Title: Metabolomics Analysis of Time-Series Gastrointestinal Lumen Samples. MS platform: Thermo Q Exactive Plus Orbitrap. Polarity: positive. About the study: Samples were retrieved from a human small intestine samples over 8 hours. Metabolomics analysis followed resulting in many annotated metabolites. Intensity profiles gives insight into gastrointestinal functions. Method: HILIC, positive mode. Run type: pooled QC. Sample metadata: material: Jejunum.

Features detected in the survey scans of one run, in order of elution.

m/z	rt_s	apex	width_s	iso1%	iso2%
119.0859	294	1.1e6	6	-	-
107.0858	294	6.7e5	4	-	-
129.0702	294	5.9e5	5	-	-
95.0858	294	3.8e5	5	-	-
494.3600	295	1.1e6	12	-	-
321.2587	295	5.6e5	2	-	-
433.4801	295	3.1e5	7	-	-
356.2441	296	2.6e5	3	-	-
495.3646	296	2.5e5	8	-	-
493.3646	296	2.4e5	10	-	-
208.0625	296	2.3e5	3	-	-
488.2786	296	3.7e5	3	-	-
92.0371	296	2.3e5	4	-	-
448.3071	297	2.0e6	5	31	-
430.2965	297	1.1e6	5	39	-
506.3311	297	5.0e5	2	-	-
481.3647	297	4.1e5	4	-	-
304.1808	297	2.5e5	2	-	-
195.1579	297	2.3e5	2	-	-
77.0386	298	1.8e6	5	-	-
367.1299	298	2.8e5	10	-	-
115.0545	298	5.9e5	5	-	-
451.1440	298	4.0e5	2	-	-
155.0860	298	3.5e5	2	-	-
157.1016	298	2.9e5	4	-	-
447.6957	299	4.3e5	4	-	-
452.9719	299	3.5e5	3	-	-
169.1016	299	3.3e5	3	-	-
112.8316	299	8.5e5	5	-	-
128.0623	299	7.6e5	5	-	-
214.1492	299	5.4e5	8	-	-
141.0702	299	5.1e5	3	-	-
117.0701	299	4.6e5	4	-	-
321.2585	299	4.3e5	4	-	-
159.1173	299	3.5e5	4	-	-
304.1763	299	3.4e5	5	-	-
286.2020	300	1.9e6	5	23	-
112.8290	300	1.3e6	5	-	-
142.0781	300	2.7e5	8	-	-
308.1865	301	1.9e6	4	16	-
379.2964	301	7.8e5	5	33	-
105.0450	301	2.9e5	2	-	-
124.0761	301	2.1e6	7	7	-
118.1229	302	4.1e5	3	-	-
89.0599	302	2.2e5	7	-	-
135.1019	302	5.9e5	31	-	-
228.1966	302	4.6e5	7	-	-
371.3279	302	3.0e5	4	-	-
121.9665	302	2.4e5	11	-	-
146.9807	302	1.1e6	37	-	-
214.0325	302	6.6e5	22	-	-
152.1074	302	6.2e5	5	-	-
216.1025	302	5.8e5	4	-	-
180.1024	302	3.2e5	4	-	-
116.1436	303	3.7e5	7	-	-
102.1280	303	2.2e6	6	10	-
230.1184	303	5.0e5	20	-	-
244.1914	303	2.2e5	3	-	-
431.3855	304	3.4e5	3	-	-
192.0659	304	3.2e5	3	-	-
74.0966	304	1.7e6	8	-	-
214.0746	304	4.3e5	9	-	-
203.1395	304	2.3e5	3	-	-
310.2022	305	7.5e5	3	-	-
214.1469	305	6.8e5	15	-	-
134.0815	305	4.5e5	4	-	-
62.5965	305	2.6e5	3	-	-
456.3327	305	2.2e5	2	-	-
172.1197	305	1.6e6	4	-	-
289.0477	305	6.1e5	4	-	-
305.1618	305	4.2e5	4	-	-
113.7310	305	3.1e5	2	-	-
291.0460	305	2.7e5	3	-	-
228.1229	306	9.3e5	3	-	-
124.0872	306	5.3e5	31	-	-
137.0461	306	9.2e5	4	-	-
231.1417	306	7.6e5	3	-	-
116.0790	306	4.2e5	4	-	-
204.1026	306	3.6e5	5	-	-
118.0823	307	1.9e6	3	-	-
136.0486	307	8.2e5	4	-	-
175.1386	307	7.3e5	4	-	-
309.2293	307	3.1e5	4	-	-
210.0768	307	1.7e6	5	14	-
166.1231	307	7.0e5	4	-	-
292.0666	307	3.9e5	4	-	-
111.0556	307	3.1e5	18	-	-
77.0388	308	1.8e6	12	-	-
152.0711	308	1.0e6	5	-	-
214.1059	308	5.2e5	46	-	-
214.0712	308	3.6e5	15	-	-
138.0918	308	3.5e5	12	-	-
160.1084	308	2.5e5	2	-	-
60.0447	308	1.5e6	7	-	-
386.2912	308	6.6e5	4	38	-
114.0913	308	6.4e5	9	-	-
60.0641	308	4.3e5	20	-	-
160.0232	308	3.7e5	75	-	-
139.0673	308	2.5e5	4	-	-
151.0969	308	5.0e5	32	-	-
